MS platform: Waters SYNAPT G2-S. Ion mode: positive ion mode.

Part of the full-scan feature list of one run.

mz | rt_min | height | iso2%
1038.929 | 7.50 | 2.2e3 | -
1098.407 | 7.50 | 1.8e3 | -
984.366 | 7.53 | 2.5e3 | -
1180.649 | 7.53 | 2.1e3 | -
1170.161 | 7.53 | 2.1e3 | -
1168.289 | 7.53 | 2.0e3 | -
1096.547 | 7.53 | 2.0e3 | -
983.177 | 7.53 | 1.9e3 | -
1181.777 | 7.54 | 3.2e3 | -
1099.901 | 7.54 | 3.0e3 | -
1040.077 | 7.54 | 2.9e3 | -
935.322 | 7.54 | 2.5e3 | -
935.498 | 7.54 | 2.3e3 | -
982.336 | 7.54 | 2.1e3 | -
982.212 | 7.54 | 2.1e3 | -
995.340 | 7.54 | 2.0e3 | -
1167.706 | 7.54 | 1.9e3 | -
981.278 | 7.54 | 1.9e3 | -
1166.515 | 7.54 | 1.8e3 | -
1170.459 | 7.54 | 1.8e3 | -
1165.072 | 7.54 | 1.7e3 | -
1169.428 | 7.56 | 3.1e3 | -
1039.911 | 7.56 | 2.2e3 | -
986.120 | 7.56 | 2.1e3 | -
1170.375 | 7.56 | 2.0e3 | -
935.270 | 7.58 | 3.2e3 | -
1097.960 | 7.58 | 1.8e3 | -
934.463 | 7.58 | 1.6e3 | -
1169.773 | 7.59 | 2.4e3 | -
1098.845 | 7.59 | 2.1e3 | -
1166.398 | 7.59 | 2.1e3 | -
1181.658 | 7.59 | 1.9e3 | -
982.015 | 7.59 | 1.8e3 | -
1168.968 | 7.61 | 2.8e3 | -
985.122 | 7.61 | 2.8e3 | -
1100.912 | 7.61 | 2.7e3 | -
984.132 | 7.61 | 2.5e3 | -
935.358 | 7.61 | 2.5e3 | -
1168.083 | 7.61 | 2.4e3 | -
1168.792 | 7.61 | 2.1e3 | -
1101.146 | 7.61 | 1.9e3 | -
1096.665 | 7.61 | 1.5e3 | -
934.018 | 7.61 | 1.4e3 | -
984.330 | 7.63 | 3.0e3 | -
984.218 | 7.63 | 2.6e3 | -
1169.562 | 7.63 | 2.5e3 | -
1168.649 | 7.63 | 2.4e3 | -
1050.412 | 7.63 | 2.3e3 | -
935.917 | 7.63 | 2.1e3 | -
1166.271 | 7.63 | 2.1e3 | -
1168.870 | 7.63 | 1.8e3 | -
933.117 | 7.63 | 1.7e3 | -
1040.462 | 7.65 | 3.0e3 | -
1038.185 | 7.65 | 2.9e3 | -
1169.000 | 7.65 | 2.2e3 | -
984.443 | 7.65 | 2.1e3 | -
1040.027 | 7.65 | 2.0e3 | -
1039.028 | 7.65 | 1.8e3 | -
1165.388 | 7.65 | 1.7e3 | -
140.068 | 7.65 | 1.6e3 | -
983.971 | 7.67 | 3.3e3 | -
985.496 | 7.67 | 2.1e3 | -
1168.058 | 7.67 | 2.0e3 | -
983.500 | 7.67 | 1.7e3 | -
936.255 | 7.67 | 1.5e3 | -
1099.316 | 7.69 | 3.1e3 | -
984.597 | 7.69 | 3.0e3 | -
1050.580 | 7.69 | 2.7e3 | -
1168.636 | 7.69 | 2.4e3 | -
1111.141 | 7.69 | 2.1e3 | -
983.550 | 7.69 | 1.7e3 | -
190.933 | 7.69 | 1.5e3 | -
1099.811 | 7.69 | 1.5e3 | -
1040.184 | 7.71 | 2.7e3 | -
1181.706 | 7.71 | 2.6e3 | -
984.340 | 7.71 | 2.3e3 | -
1039.198 | 7.71 | 2.1e3 | -
1169.165 | 7.71 | 2.1e3 | -
1101.202 | 7.71 | 1.9e3 | -
1102.017 | 7.71 | 1.9e3 | -
1168.590 | 7.71 | 1.8e3 | -
1166.021 | 7.71 | 1.6e3 | -
1167.512 | 7.71 | 1.5e3 | -
1167.942 | 7.72 | 2.9e3 | -
985.708 | 7.72 | 2.8e3 | -
1099.371 | 7.72 | 2.6e3 | -
1101.426 | 7.72 | 2.5e3 | -
985.970 | 7.72 | 2.2e3 | -
1099.706 | 7.72 | 2.2e3 | -
1170.213 | 7.72 | 2.0e3 | -
1169.836 | 7.72 | 1.9e3 | -
1167.831 | 7.72 | 1.9e3 | -
984.525 | 7.72 | 1.8e3 | -
1167.972 | 7.72 | 1.7e3 | -
1180.904 | 7.72 | 1.4e3 | -
984.101 | 7.72 | 1.4e3 | -
1039.011 | 7.74 | 3.0e3 | -
1038.343 | 7.74 | 2.5e3 | -
1038.301 | 7.74 | 2.3e3 | -
995.446 | 7.74 | 1.7e3 | -
1037.187 | 7.74 | 1.7e3 | -
1039.490 | 7.76 | 2.3e3 | -
935.314 | 7.76 | 2.0e3 | -
983.695 | 7.76 | 1.9e3 | -
1170.524 | 7.76 | 1.8e3 | -
1111.435 | 7.76 | 1.6e3 | -
1169.113 | 7.76 | 1.6e3 | -
983.940 | 7.76 | 1.4e3 | -
1100.429 | 7.77 | 3.2e3 | -
983.758 | 7.77 | 3.1e3 | -
1170.705 | 7.77 | 1.4e3 | -
1169.080 | 7.79 | 2.9e3 | -
1170.146 | 7.79 | 2.6e3 | -
984.709 | 7.79 | 2.4e3 | -
1038.656 | 7.79 | 2.3e3 | -
1038.744 | 7.79 | 2.2e3 | -
1168.474 | 7.79 | 1.7e3 | -
1168.661 | 7.79 | 1.6e3 | -
1050.460 | 7.79 | 1.6e3 | -
1099.762 | 7.79 | 1.4e3 | -
984.869 | 7.82 | 2.8e3 | -
1169.309 | 7.82 | 2.5e3 | -
1181.898 | 7.82 | 1.9e3 | -
984.986 | 7.82 | 1.8e3 | -
982.395 | 7.82 | 1.6e3 | -
1038.084 | 7.82 | 1.2e3 | -
1037.348 | 7.82 | 1.2e3 | -
1168.522 | 7.84 | 2.4e3 | -
995.393 | 7.84 | 2.2e3 | -
1181.841 | 7.84 | 2.1e3 | -
1169.893 | 7.84 | 1.9e3 | -
1101.137 | 7.84 | 1.7e3 | -
163.075 | 7.84 | 1.6e3 | -
227.126 | 7.85 | 3.2e3 | -
1101.782 | 7.85 | 1.5e3 | -
1112.086 | 7.85 | 1.5e3 | -
1098.496 | 7.85 | 1.4e3 | -
936.567 | 7.85 | 1.4e3 | -
1181.534 | 7.85 | 1.4e3 | -
1169.752 | 7.85 | 1.4e3 | -
1039.904 | 7.87 | 2.3e3 | -
985.914 | 7.87 | 2.3e3 | -
208.944 | 7.87 | 1.8e3 | -
934.616 | 7.87 | 1.6e3 | -
1168.452 | 7.87 | 1.6e3 | -
934.717 | 7.87 | 1.6e3 | -
1098.254 | 7.87 | 1.6e3 | -
1098.077 | 7.87 | 1.3e3 | -
982.492 | 7.87 | 1.3e3 | -
1180.768 | 7.87 | 1.1e3 | -
1167.323 | 7.89 | 2.0e3 | -
1038.802 | 7.89 | 2.0e3 | -
935.915 | 7.89 | 2.0e3 | -
1111.383 | 7.89 | 1.6e3 | -
985.966 | 7.89 | 1.6e3 | -
1111.202 | 7.89 | 1.6e3 | -
1167.581 | 7.89 | 1.6e3 | -
1050.356 | 7.89 | 1.3e3 | -
1111.319 | 7.89 | 1.3e3 | -
982.590 | 7.89 | 1.2e3 | -
1169.221 | 7.90 | 2.3e3 | -
1169.012 | 7.90 | 2.2e3 | -
1169.597 | 7.90 | 1.8e3 | -
1167.892 | 7.90 | 1.5e3 | -
1098.022 | 7.90 | 1.4e3 | -
1100.128 | 7.90 | 1.3e3 | -
984.279 | 7.92 | 2.6e3 | -
1040.409 | 7.92 | 2.5e3 | -
1168.398 | 7.92 | 2.4e3 | -
1038.691 | 7.92 | 2.3e3 | -
1112.321 | 7.92 | 2.1e3 | -
983.919 | 7.92 | 2.0e3 | -
1170.466 | 7.92 | 1.9e3 | -
1181.717 | 7.92 | 1.9e3 | -
985.121 | 7.92 | 1.9e3 | -
1167.645 | 7.92 | 1.5e3 | -
1099.091 | 7.92 | 1.5e3 | -
1101.652 | 7.92 | 1.5e3 | -
995.181 | 7.92 | 1.5e3 | -
984.207 | 7.92 | 1.4e3 | -
1111.089 | 7.92 | 1.2e3 | -
984.753 | 7.94 | 3.1e3 | -
1039.324 | 7.94 | 1.5e3 | -
1099.823 | 7.94 | 1.3e3 | -
120.024 | 7.94 | 1.1e3 | -
1167.087 | 7.94 | 1.1e3 | -
1037.184 | 7.94 | 1.0e3 | -
1100.838 | 7.97 | 2.3e3 | -
984.659 | 7.97 | 2.2e3 | -
984.394 | 7.97 | 2.1e3 | -
1037.912 | 7.97 | 1.8e3 | -
1180.652 | 7.97 | 1.3e3 | -
1098.417 | 7.97 | 9.6e2 | -
1038.910 | 7.98 | 2.2e3 | -
1168.115 | 7.98 | 1.9e3 | -
1180.713 | 7.98 | 1.6e3 | -
1168.275 | 7.98 | 1.6e3 | -
1111.266 | 7.98 | 1.6e3 | -
1182.027 | 7.98 | 1.5e3 | -
1036.694 | 7.98 | 1.4e3 | -
112.956 | 7.98 | 1.3e3 | -
1098.725 | 7.98 | 1.2e3 | -
1038.554 | 8.00 | 2.1e3 | -
1112.213 | 8.00 | 1.8e3 | -
1166.835 | 8.00 | 1.3e3 | -
1050.471 | 8.00 | 1.3e3 | -
1039.631 | 8.02 | 2.9e3 | -
984.022 | 8.02 | 1.6e3 | -
1112.080 | 8.02 | 1.3e3 | -
1037.624 | 8.02 | 1.3e3 | -
1168.237 | 8.02 | 1.2e3 | -
1098.843 | 8.02 | 1.1e3 | -
148.977 | 8.02 | 1.0e3 | -
1100.444 | 8.03 | 2.1e3 | -
1101.615 | 8.03 | 2.0e3 | -
983.641 | 8.03 | 1.6e3 | -
1169.761 | 8.03 | 1.5e3 | -
983.819 | 8.03 | 1.4e3 | -
1040.005 | 8.03 | 1.4e3 | -
935.501 | 8.03 | 1.3e3 | -
1101.355 | 8.03 | 1.3e3 | -
1182.084 | 8.03 | 1.2e3 | -
1180.527 | 8.03 | 1.2e3 | -
1169.526 | 8.05 | 2.0e3 | -
984.177 | 8.05 | 1.9e3 | -
985.597 | 8.05 | 1.6e3 | -
1168.186 | 8.05 | 1.6e3 | -
982.797 | 8.05 | 1.1e3 | -
439.229 | 8.07 | 2.8e3 | -
1112.267 | 8.07 | 2.2e3 | -
1040.295 | 8.07 | 1.7e3 | -
995.285 | 8.07 | 1.7e3 | -
399.237 | 8.07 | 1.4e3 | -
1112.364 | 8.07 | 1.3e3 | -
982.487 | 8.07 | 1.3e3 | -
1099.136 | 8.07 | 1.2e3 | -
1111.377 | 8.07 | 1.1e3 | -
983.862 | 8.09 | 2.1e3 | -
984.070 | 8.09 | 1.9e3 | -
1038.298 | 8.09 | 1.5e3 | -
1050.586 | 8.09 | 1.3e3 | -
1036.573 | 8.09 | 1.0e3 | -
985.017 | 8.11 | 2.0e3 | -
1039.595 | 8.11 | 1.8e3 | -
985.809 | 8.13 | 1.9e3 | -
1100.257 | 8.13 | 1.8e3 | -
1038.525 | 8.13 | 1.6e3 | -
1101.315 | 8.13 | 1.2e3 | -
984.268 | 8.13 | 1.2e3 | -
983.013 | 8.13 | 1.1e3 | -
1112.670 | 8.13 | 1.0e3 | -
995.182 | 8.13 | 9.3e2 | -
984.965 | 8.15 | 2.6e3 | -
1100.900 | 8.15 | 2.6e3 | -
935.768 | 8.15 | 2.0e3 | -
1169.485 | 8.15 | 1.3e3 | -
1166.435 | 8.15 | 1.3e3 | -
1099.795 | 8.15 | 1.3e3 | -
982.276 | 8.15 | 1.3e3 | -
1181.521 | 8.15 | 1.1e3 | -
1112.618 | 8.15 | 1.1e3 | -
935.914 | 8.15 | 1.1e3 | -
1036.742 | 8.15 | 1.1e3 | -
1170.512 | 8.15 | 1.0e3 | -
1167.896 | 8.15 | 1.0e3 | -
1039.409 | 8.16 | 2.6e3 | -
288.289 | 8.16 | 2.5e3 | -
1169.147 | 8.16 | 2.4e3 | -
984.044 | 8.16 | 1.8e3 | -
1169.772 | 8.16 | 1.4e3 | -
1181.903 | 8.16 | 1.4e3 | -
1099.441 | 8.16 | 1.4e3 | -
1039.904 | 8.16 | 1.2e3 | -
1180.833 | 8.16 | 1.2e3 | -
1038.971 | 8.16 | 1.2e3 | -
1181.701 | 8.16 | 1.1e3 | -
1040.681 | 8.16 | 1.0e3 | -
1040.620 | 8.16 | 9.9e2 | -
1039.741 | 8.18 | 1.5e3 | -
982.375 | 8.18 | 1.3e3 | -
1168.147 | 8.18 | 1.3e3 | -
1170.534 | 8.18 | 9.5e2 | -
995.446 | 8.20 | 1.6e3 | -
1100.306 | 8.20 | 1.6e3 | -
1038.292 | 8.20 | 1.2e3 | -
1169.897 | 8.20 | 1.2e3 | -
1182.022 | 8.20 | 1.2e3 | -
1098.780 | 8.20 | 1.1e3 | -
1040.564 | 8.20 | 1.1e3 | -
985.069 | 8.21 | 2.0e3 | -
985.484 | 8.21 | 1.6e3 | -
1181.783 | 8.21 | 1.4e3 | -
1166.148 | 8.21 | 1.2e3 | -
1050.360 | 8.21 | 1.1e3 | -
984.798 | 8.23 | 2.0e3 | -
1100.494 | 8.23 | 1.6e3 | -
1181.849 | 8.23 | 1.2e3 | -
984.320 | 8.23 | 1.2e3 | -
1099.674 | 8.23 | 1.1e3 | -
1170.455 | 8.23 | 1.1e3 | -
1181.952 | 8.23 | 1.1e3 | -
1099.078 | 8.23 | 1.0e3 | -
983.754 | 8.26 | 1.5e3 | -
983.699 | 8.26 | 1.4e3 | -
1039.131 | 8.26 | 1.4e3 | -
145.035 | 8.26 | 1.3e3 | -
1169.705 | 8.26 | 1.3e3 | -
1167.872 | 8.26 | 1.2e3 | -
1166.216 | 8.26 | 1.1e3 | -
122.019 | 8.26 | 1.1e3 | -
1111.194 | 8.26 | 1.0e3 | -
1167.947 | 8.26 | 1.0e3 | -
1101.725 | 8.28 | 1.2e3 | -
1168.521 | 8.28 | 1.1e3 | -
1050.696 | 8.28 | 1.0e3 | -
1181.465 | 8.28 | 9.3e2 | -
1038.177 | 8.29 | 1.3e3 | -
995.500 | 8.29 | 1.1e3 | -
1099.779 | 8.29 | 1.1e3 | -
1168.768 | 8.29 | 9.6e2 | -
984.807 | 8.31 | 1.6e3 | -
1039.522 | 8.31 | 1.5e3 | -
985.382 | 8.31 | 1.2e3 | -
1038.012 | 8.31 | 1.1e3 | -
1112.215 | 8.31 | 8.8e2 | -
1167.197 | 8.31 | 8.0e2 | -
985.650 | 8.31 | 7.5e2 | -
984.859 | 8.33 | 1.7e3 | -
372.310 | 8.33 | 1.3e3 | -
1168.657 | 8.33 | 1.1e3 | -
1040.178 | 8.33 | 1.0e3 | -
1098.837 | 8.33 | 1.0e3 | -
1181.725 | 8.33 | 9.6e2 | -
1181.662 | 8.33 | 8.8e2 | -
935.667 | 8.34 | 1.5e3 | -
935.862 | 8.34 | 1.1e3 | -
1100.962 | 8.34 | 9.0e2 | -
249.157 | 8.36 | 3.0e3 | -
1169.444 | 8.36 | 1.5e3 | -
984.071 | 8.36 | 1.2e3 | -
983.923 | 8.36 | 9.5e2 | -
1112.154 | 8.36 | 7.7e2 | -
1111.318 | 8.38 | 9.5e2 | -
172.170 | 8.41 | 2.4e3 | -
982.277 | 8.41 | 9.4e2 | -
111.968 | 8.41 | 7.5e2 | -
1100.794 | 8.42 | 1.3e3 | -
935.764 | 8.42 | 9.6e2 | -
1038.469 | 8.42 | 8.6e2 | -
1111.143 | 8.42 | 7.5e2 | -
1050.803 | 8.42 | 6.1e2 | -
984.954 | 8.44 | 1.2e3 | -
1039.580 | 8.44 | 1.2e3 | -
982.489 | 8.44 | 1.1e3 | -
983.941 | 8.44 | 7.6e2 | -
1039.712 | 8.44 | 7.5e2 | -
423.235 | 8.46 | 1.6e3 | -
1100.723 | 8.46 | 1.4e3 | -
350.253 | 8.46 | 1.1e3 | -
1167.710 | 8.46 | 1.0e3 | -
179.107 | 8.46 | 9.2e2 | -
1180.776 | 8.46 | 6.8e2 | -
1168.521 | 8.47 | 1.2e3 | -
1039.362 | 8.47 | 1.1e3 | -
439.207 | 8.47 | 1.0e3 | -
1039.138 | 8.47 | 9.5e2 | -
239.125 | 8.49 | 1.7e3 | -
350.986 | 8.49 | 1.6e3 | -
348.990 | 8.49 | 1.6e3 | -
339.250 | 8.49 | 1.3e3 | -
1100.615 | 8.49 | 1.2e3 | -
1040.406 | 8.49 | 1.2e3 | -
1101.428 | 8.49 | 8.0e2 | -
1038.652 | 8.49 | 7.4e2 | -
228.268 | 8.51 | 2.4e3 | -
1100.478 | 8.51 | 1.1e3 | -
1181.587 | 8.51 | 9.4e2 | -
302.078 | 8.51 | 5.8e2 | -
1170.579 | 8.53 | 8.2e2 | -
1039.669 | 8.53 | 7.2e2 | -
1169.123 | 8.55 | 1.3e3 | -
213.889 | 8.55 | 1.3e3 | -
1168.211 | 8.55 | 1.0e3 | -
1169.460 | 8.55 | 9.7e2 | -
985.696 | 8.55 | 7.5e2 | -
316.321 | 8.57 | 1.3e3 | -
158.003 | 8.57 | 7.2e2 | -
935.467 | 8.57 | 6.8e2 | -
170.097 | 8.57 | 5.5e2 | -
156.042 | 8.59 | 2.2e3 | -
984.864 | 8.59 | 1.3e3 | -
225.911 | 8.59 | 8.2e2 | -
272.294 | 8.59 | 8.2e2 | -
1170.326 | 8.59 | 6.6e2 | -
329.229 | 8.60 | 1.9e3 | -
1112.385 | 8.60 | 1.1e3 | -
1168.842 | 8.60 | 9.3e2 | -
459.178 | 8.62 | 8.0e2 | -
125.986 | 8.62 | 6.0e2 | -
1101.608 | 8.64 | 9.6e2 | -
